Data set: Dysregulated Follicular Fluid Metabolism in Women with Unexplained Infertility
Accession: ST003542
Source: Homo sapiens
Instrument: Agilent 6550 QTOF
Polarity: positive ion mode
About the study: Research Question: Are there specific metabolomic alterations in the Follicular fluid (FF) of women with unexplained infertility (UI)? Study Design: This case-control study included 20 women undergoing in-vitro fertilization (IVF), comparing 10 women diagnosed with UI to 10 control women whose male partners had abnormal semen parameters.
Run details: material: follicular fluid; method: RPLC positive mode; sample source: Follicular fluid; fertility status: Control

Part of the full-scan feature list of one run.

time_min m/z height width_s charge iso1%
8.15 462.3903 5.5e4 39 1 30
8.15 429.2605 1.6e4 37 1 33
8.20 397.3074 1.0e5 39 - -
8.20 372.3080 4.2e4 36 1 24
8.20 490.2869 3.7e4 33 1 28
8.20 381.3120 3.3e4 46 1 31
8.20 253.1932 3.3e4 36 1 22
8.26 399.3233 2.0e5 39 1 26
8.26 439.3151 5.0e4 33 - -
8.26 437.2994 4.8e4 33 1 26
8.26 411.2863 2.6e4 36 - -
8.26 440.3242 1.6e4 33 - -
8.31 468.3061 4.8e5 36 1 23
8.31 460.3752 6.6e4 36 1 30
8.31 458.3598 4.2e4 42 1 31
8.31 272.2926 4.1e4 39 1 18
8.36 413.3025 2.1e5 36 1 28
8.36 443.2764 8.6e4 25 1 28
8.36 488.3351 2.0e4 25 1 38
8.36 332.3133 1.4e4 29 1 21
8.41 516.3025 6.3e4 22 1 25
8.41 504.4374 4.9e4 18 1 32
8.41 512.3308 2.8e4 26 1 27
8.41 441.3687 2.5e4 26 1 39
8.41 260.2351 1.8e4 39 1 24
8.46 494.3217 1.2e6 25 1 23
8.46 398.3227 8.4e4 25 - -
8.46 383.3276 3.3e4 42 1 29
8.46 417.3325 3.3e4 52 1 28
8.46 504.3023 2.1e4 22 1 25
8.46 441.3305 1.7e4 29 - -
8.46 443.3837 1.3e4 22 1 31
8.51 482.3215 4.4e5 23 1 23
8.51 542.3199 3.5e5 23 1 28
8.51 502.2902 4.6e4 23 1 28
8.51 478.2896 4.3e4 26 1 28
8.51 425.3733 1.6e4 22 1 31
8.51 290.2820 1.6e4 30 1 23
8.51 506.4512 1.5e4 16 1 33
8.57 566.3175 7.7e4 20 1 28
8.62 520.3373 6.6e6 25 1 29
8.62 544.3367 2.8e6 25 1 29
8.62 304.2975 2.5e4 49 1 23
8.62 526.2905 2.1e4 24 - -
8.67 568.3365 4.2e5 25 1 32
8.67 989.6493 4.6e4 22 1 47
8.67 502.3240 4.0e4 22 1 27
8.67 424.3390 3.7e4 38 1 32
8.67 508.3353 3.2e4 31 1 27
8.67 454.2896 2.6e4 28 - -
8.67 977.6498 2.3e4 22 1 51
8.67 228.2305 2.2e4 34 1 18
8.67 526.3222 1.5e4 22 - -
8.74 184.0722 1.8e5 45 1 5
8.87 267.6454 1.4e4 51 2 29
8.94 478.3261 2.4e5 41 1 23
9.02 496.3400 1.2e7 54 1 41
9.02 991.6676 3.2e6 30 1 51
9.07 515.3092 1.7e4 44 2 58
9.07 269.2244 1.5e4 44 1 21
9.14 999.6515 1.2e4 44 - -
9.18 104.1064 6.0e4 84 1 6
9.18 977.6833 2.8e4 23 1 48
9.18 975.6694 2.3e4 23 1 50
9.32 522.3525 4.8e6 29 1 27
9.32 518.3186 4.1e5 29 1 24
9.32 570.3507 1.1e5 38 1 28
9.32 400.3360 5.2e4 38 - -
9.32 242.2459 1.7e4 29 1 19
9.32 381.3113 1.7e4 29 1 29
9.32 459.2444 1.5e4 50 - -
9.36 482.3573 3.5e5 24 1 22
9.36 480.3416 2.2e5 27 1 24
9.36 426.3549 1.3e5 27 - -
9.36 399.3225 1.1e5 27 - -
9.36 504.3401 4.4e4 34 1 28
9.36 305.2448 1.9e4 22 1 24
9.41 510.3532 8.0e5 27 1 26
9.41 572.3660 6.8e4 30 1 29
9.41 532.3335 3.1e4 23 1 31
9.41 415.3175 2.9e4 20 1 28
9.41 413.3369 2.4e4 20 1 33
9.41 401.3390 2.3e4 34 1 25
9.41 329.2445 2.1e4 24 1 22
9.41 413.3029 1.8e4 23 1 32
9.41 423.3580 1.7e4 20 - -
9.41 441.3690 1.4e4 20 - -
9.46 508.3731 3.8e5 26 1 25
9.46 548.3669 2.7e5 26 1 28
9.46 397.3075 2.2e5 18 1 26
9.46 427.3557 7.8e4 26 - -
9.46 482.3213 7.2e4 19 1 26
9.46 536.3656 2.6e4 28 1 31
9.46 331.2599 1.8e4 22 1 24
9.46 530.3526 1.6e4 23 1 31
9.46 337.2115 1.4e4 18 1 29
9.46 265.2505 1.3e4 26 1 21
9.46 341.3021 1.3e4 43 1 25
9.51 256.2623 1.1e6 22 1 17
9.51 409.3432 5.0e4 23 1 27
9.51 494.3541 1.3e4 26 1 29
9.59 546.3510 6.2e5 67 1 26
9.59 282.2769 1.5e4 44 - -
9.63 487.2757 1.7e4 38 1 27
9.68 506.3571 2.0e5 30 1 24
9.68 428.3648 2.4e4 42 - -
9.75 524.3710 1.2e7 36 1 43
9.75 333.2758 2.8e4 27 1 24
9.75 270.3121 2.6e4 30 1 19
9.75 332.3283 2.2e4 33 1 27
9.75 805.0202 1.3e4 25 2 79
9.80 550.3836 6.6e5 25 1 29
9.80 270.2773 8.5e4 39 1 17
9.80 268.2975 3.8e4 25 1 21
9.80 310.3083 3.6e4 52 - -
9.80 543.3400 2.4e4 27 2 62
9.80 311.3058 2.0e4 25 - -
9.80 440.4060 1.8e4 33 1 33
9.80 650.4332 1.4e4 39 1 35
9.85 454.3853 1.6e4 26 1 32
9.92 298.3085 1.3e5 25 1 17
9.92 326.3393 1.2e5 21 1 21
9.92 510.3868 1.1e5 21 1 25
9.92 562.3221 1.8e4 39 1 28
9.96 538.3833 9.1e4 25 1 28
9.96 359.2916 5.5e4 22 1 34
9.96 413.2631 4.7e4 19 1 23
9.96 540.4217 4.2e4 21 1 31
9.96 536.4031 3.3e4 25 1 33
9.96 336.3232 1.3e4 52 - -
9.96 324.3232 1.3e4 22 - -
9.96 576.3971 1.3e4 27 1 36
9.96 266.2819 1.2e4 19 - -
10.01 284.2934 2.2e6 21 1 17
10.01 637.3019 2.0e6 19 1 33
10.01 659.2826 1.4e5 19 1 29
10.01 920.5870 1.2e5 15 1 52
10.01 391.2816 1.2e5 21 1 25
10.01 436.3390 9.7e4 25 1 27
10.01 581.2385 8.3e4 19 1 28
10.01 149.0224 8.1e4 43 1 10
10.01 654.3270 7.6e4 21 1 35
10.01 121.0277 2.0e4 25 - -
10.01 951.5222 1.7e4 19 1 57
10.01 604.3060 1.5e4 27 1 31
10.06 682.3597 3.6e6 21 1 37
10.06 974.6337 1.6e5 15 1 59
10.06 668.3432 1.2e5 21 1 36
10.06 696.3717 5.8e4 21 1 37
10.06 425.3754 5.3e4 37 - -
10.06 530.4276 5.2e4 17 1 34
10.06 365.3174 4.4e4 17 1 27
10.06 621.3054 3.9e4 17 1 32
10.06 666.3626 2.5e4 17 1 39
10.06 165.0894 2.1e4 21 - -
10.06 213.1622 1.8e4 24 - -
10.06 763.3913 1.6e4 21 1 36
10.06 231.1724 1.5e4 21 - -
10.10 383.3285 2.5e5 30 1 25
10.10 340.3532 1.2e5 24 1 17
10.10 321.3127 7.0e4 24 1 25
10.10 326.3750 5.4e4 24 1 20
10.10 575.4841 3.6e4 17 1 36
10.10 405.3694 3.6e4 36 1 28
10.10 303.3023 1.5e4 24 - -
10.16 338.3400 2.0e6 24 1 23
10.16 376.2572 2.4e5 57 1 24
10.16 552.3980 9.1e4 30 1 27
10.16 360.3207 6.3e4 24 - -
10.16 468.4374 6.0e4 21 1 32
10.16 407.3812 3.4e4 24 1 27
10.16 473.3147 2.5e4 18 1 35
10.16 812.6250 1.8e4 15 1 50
10.16 286.1415 1.8e4 87 - -
10.16 563.4233 1.8e4 30 - -
10.16 279.1567 1.6e4 49 - -
10.16 419.2314 1.5e4 27 - -
10.16 474.4458 1.5e4 18 - -
10.16 451.3741 1.5e4 24 1 32
10.16 109.1006 1.5e4 42 - -
10.16 521.4167 1.4e4 30 - -
10.16 335.2920 1.4e4 37 1 25
10.16 456.4014 1.3e4 18 1 36
10.16 584.4835 1.3e4 30 1 39
10.21 578.4149 2.7e5 24 1 29
10.21 383.3973 1.9e5 24 1 22
10.21 520.3486 1.1e5 21 1 30
10.21 421.3146 9.4e4 67 1 26
10.21 675.6713 8.2e4 15 1 45
10.21 482.4172 4.7e4 18 1 32
10.21 354.3701 4.6e4 18 1 26
10.21 475.2936 4.5e4 24 1 34
10.21 488.4510 3.7e4 21 1 34
10.21 381.3118 3.5e4 24 1 35
10.21 586.4992 3.5e4 24 1 34
10.21 421.3668 2.6e4 30 1 30
10.21 600.3961 2.6e4 21 1 31
10.21 652.5592 2.5e4 24 1 47
10.21 426.3788 1.8e4 37 - -
10.21 540.4552 1.6e4 21 - -
10.21 387.3229 1.4e4 21 - -
10.21 352.3543 1.3e4 24 - -
10.21 443.3875 1.2e4 40 1 41
10.26 568.4539 8.7e4 19 1 35
10.26 464.3712 6.1e4 18 - -
10.26 312.3235 4.9e4 56 1 24
10.26 111.0435 3.8e4 58 - -
10.26 397.3439 3.4e4 21 1 35
10.26 456.4371 3.4e4 19 1 30
10.26 367.3335 3.1e4 24 - -
10.26 458.4524 2.9e4 19 1 31
10.26 465.3804 2.6e4 30 1 25
10.26 566.4709 2.4e4 15 1 39
10.26 433.3631 2.3e4 24 1 30
10.26 542.4727 2.2e4 24 1 38
10.26 460.2657 2.1e4 48 1 31
10.26 353.3398 1.8e4 21 - -
10.26 391.3582 1.6e4 18 1 30
10.26 395.3842 1.5e4 19 1 32
10.26 466.4209 1.5e4 19 - -
10.26 308.2925 1.5e4 21 - -
10.26 584.2575 1.3e4 21 - -
10.31 568.4864 7.8e4 15 1 33
10.31 419.3127 6.0e4 18 1 28
10.31 585.2661 5.9e4 25 1 33
10.31 299.1369 4.9e4 28 1 21
10.31 558.4590 4.1e4 18 - -
10.31 435.3794 4.0e4 21 1 38
10.31 317.2434 3.8e4 51 1 18
10.31 603.5184 2.9e4 22 1 43
10.31 470.4166 2.5e4 18 1 32
10.31 470.4510 2.5e4 22 1 35
10.31 562.4193 2.4e4 33 - -
10.31 505.4215 1.9e4 22 1 42
10.31 423.3785 1.9e4 28 1 39
10.31 636.5141 1.6e4 22 1 50
10.31 447.3776 1.5e4 30 1 32
10.31 478.4208 1.4e4 21 - -
10.31 523.4336 1.3e4 25 - -
10.31 656.5408 1.2e4 25 1 45
10.36 315.2306 8.4e5 54 1 21
10.36 640.5477 4.1e5 19 1 38
10.36 385.3441 2.2e5 24 1 26
10.36 638.5309 8.9e4 19 1 35
10.36 411.3612 7.0e4 13 1 30
10.36 617.4710 6.8e4 19 1 38
10.36 337.3080 4.1e4 22 - -
10.36 480.4370 3.9e4 19 1 30
10.36 595.4926 3.5e4 21 - -
10.36 337.3427 3.4e4 19 - -
10.36 393.3503 3.2e4 16 1 36
10.36 612.5152 2.7e4 24 1 41
10.36 626.5305 1.9e4 15 1 42
10.36 297.2387 1.9e4 21 - -
10.36 445.3642 1.6e4 39 - -
10.36 484.4316 1.6e4 30 1 38
10.36 395.3286 1.5e4 13 - -
10.36 615.4541 1.5e4 21 1 48
10.36 105.0690 1.4e4 45 - -
10.36 115.0536 1.3e4 51 - -
10.36 645.4926 1.2e4 24 1 45
10.41 642.5635 6.0e5 18 1 41
10.41 619.4873 1.2e5 16 - -
10.41 577.4785 8.4e4 21 1 54
10.41 279.2300 8.0e4 24 1 21
10.41 281.2453 6.0e4 18 1 21
10.41 614.5306 5.3e4 21 1 38
10.41 409.3800 5.1e4 24 1 30
10.41 331.2244 4.7e4 47 1 22
10.41 579.4922 4.2e4 21 1 38
10.41 575.4635 4.2e4 15 - -
10.41 263.2351 4.1e4 21 1 19
10.41 366.3702 3.4e4 21 1 28
10.41 628.5457 3.1e4 21 1 37
10.41 538.4197 3.0e4 24 1 36
10.41 594.5007 2.9e4 21 - -
10.41 482.4521 2.9e4 15 1 34
10.41 417.3687 2.3e4 27 1 32
10.41 557.4522 2.2e4 18 - -
10.41 245.2248 2.0e4 21 - -
10.41 516.4229 2.0e4 26 1 36
10.41 419.3843 1.9e4 24 1 29
10.41 118.0855 1.8e4 42 - -
10.41 570.5011 1.6e4 24 1 41
10.41 299.2560 1.5e4 18 - -
10.41 573.4467 1.5e4 18 1 51
10.41 253.2508 1.3e4 18 - -
10.41 158.1526 1.3e4 58 - -
10.46 369.3496 3.2e5 18 1 26
10.46 564.4359 1.7e5 21 1 30
10.46 620.5177 1.2e5 18 1 35
10.46 596.5195 7.8e4 18 1 44
10.46 609.2764 7.6e4 39 1 34
10.46 510.4481 7.6e4 18 1 30
10.46 559.4674 5.8e4 21 1 38
10.46 616.5455 3.6e4 24 1 41
10.46 492.4368 3.6e4 21 1 35
10.46 602.5277 2.6e4 15 - -
10.46 533.4520 2.6e4 18 1 41
10.46 437.3954 2.5e4 21 1 31
10.46 447.3434 1.9e4 21 1 33
10.46 551.4629 1.6e4 18 1 52
10.46 327.2504 1.4e4 21 - -
10.46 670.5566 1.3e4 18 1 43
10.46 265.2509 1.3e4 21 - -
10.53 622.5362 1.6e5 15 1 35
10.53 647.5079 1.0e5 18 1 38
10.53 884.6006 4.7e4 15 1 45
10.53 598.5343 4.5e4 18 1 34
10.53 561.4827 3.6e4 21 1 41
10.53 416.3613 2.2e4 18 - -
10.53 806.5487 2.1e4 21 1 51
10.53 492.4009 1.9e4 21 1 34
10.53 672.5690 1.7e4 21 - -
10.53 846.5439 1.5e4 25 1 50
10.53 695.5052 1.4e4 21 1 50
10.53 599.4590 1.4e4 21 1 49
10.56 673.5245 3.1e5 17 1 39
10.56 700.5664 7.8e4 15 - -
10.56 624.5503 7.2e4 18 1 36
10.56 862.6189 6.7e4 15 1 44
10.56 590.4503 6.1e4 21 1 48
10.56 682.5579 5.6e4 15 1 45
10.56 606.4453 5.6e4 21 1 35
10.56 661.5230 5.0e4 19 1 40
10.56 427.3872 2.6e4 26 - -
10.56 576.4674 2.4e4 23 - -
10.56 722.5478 2.3e4 17 - -
10.56 580.4267 1.9e4 42 1 37
10.56 870.5433 1.3e4 21 1 50
10.56 844.6061 1.3e4 19 - -
10.56 584.4184 1.2e4 17 - -
10.56 585.4251 1.2e4 17 - -
10.61 430.3764 2.6e5 19 - -
10.61 431.3839 1.6e5 14 1 21
10.61 531.4041 9.1e4 19 1 32
10.61 790.5530 6.4e4 18 1 43
10.61 368.4222 6.3e4 24 - -
10.61 544.4536 4.2e4 14 1 34
10.61 830.5482 1.7e4 21 1 46
10.61 424.4473 1.3e4 14 - -
10.61 472.4445 1.3e4 14 - -
10.66 429.3704 4.0e5 24 - -
10.66 592.4657 2.5e5 18 1 32
10.66 568.4240 2.3e5 15 1 42
10.66 520.5050 7.8e4 19 1 35
10.66 697.5207 6.3e4 14 1 44
10.66 687.5389 3.6e4 18 1 41
10.66 566.4496 3.5e4 20 1 40
10.66 551.4204 3.2e4 15 1 57
10.66 567.4149 2.8e4 18 - -
10.66 699.5379 2.7e4 18 - -
10.66 717.5485 1.8e4 21 1 56
10.70 675.5402 2.0e6 20 1 39
10.70 723.5373 8.3e4 13 1 42
10.70 814.5533 5.8e4 18 1 47
10.70 538.4794 5.2e4 18 1 35
10.70 838.5532 3.9e4 18 1 44
10.70 512.4632 3.4e4 20 1 38
10.70 549.4048 2.9e4 15 - -
10.70 816.5663 2.6e4 20 1 39
10.70 719.5638 2.6e4 27 1 43
10.70 796.5424 2.2e4 18 1 48
10.70 476.3612 1.9e4 13 1 35
10.70 566.4077 1.8e4 13 - -
10.70 818.5799 1.5e4 15 1 45
10.70 678.5016 1.4e4 15 1 36
10.70 586.4330 1.4e4 12 1 38
10.70 711.5354 1.3e4 18 1 54
10.77 701.5557 3.2e6 18 1 41
10.77 689.5558 5.2e5 18 1 42
10.77 537.5316 1.6e5 15 1 40
10.77 725.5498 9.8e4 18 1 41
10.77 798.5576 2.8e4 18 1 49
10.77 772.5431 2.8e4 23 1 48
10.77 452.4787 2.7e4 12 1 32
10.77 582.5879 2.1e4 15 1 37
10.77 840.5661 1.7e4 21 1 43
10.82 703.5713 5.4e6 20 1 43
10.82 184.0722 1.6e5 18 1 6
10.82 730.5340 1.2e5 16 1 39
10.82 727.5674 7.7e4 18 1 44
10.82 754.5335 6.9e4 16 1 42
10.82 774.5564 4.5e4 21 1 50
10.82 715.5679 2.2e4 18 1 58
10.82 776.5701 1.9e4 21 1 46
10.82 379.3512 1.4e4 21 1 26
10.82 800.5714 1.3e4 21 1 49
10.86 756.5492 2.5e5 16 1 42
10.86 729.5859 2.1e5 20 1 50
10.86 708.5078 1.4e5 16 1 45
10.86 764.5174 8.8e4 16 1 43
10.86 740.5175 6.6e4 16 1 44
10.86 804.5476 5.6e4 16 1 46
10.86 766.5329 4.5e4 12 1 38
10.86 706.5333 3.1e4 13 1 39
10.86 778.5335 3.0e4 16 1 48
10.86 717.5815 3.0e4 19 1 41
10.86 716.5182 2.8e4 16 - -
10.91 780.5494 3.1e5 16 1 43
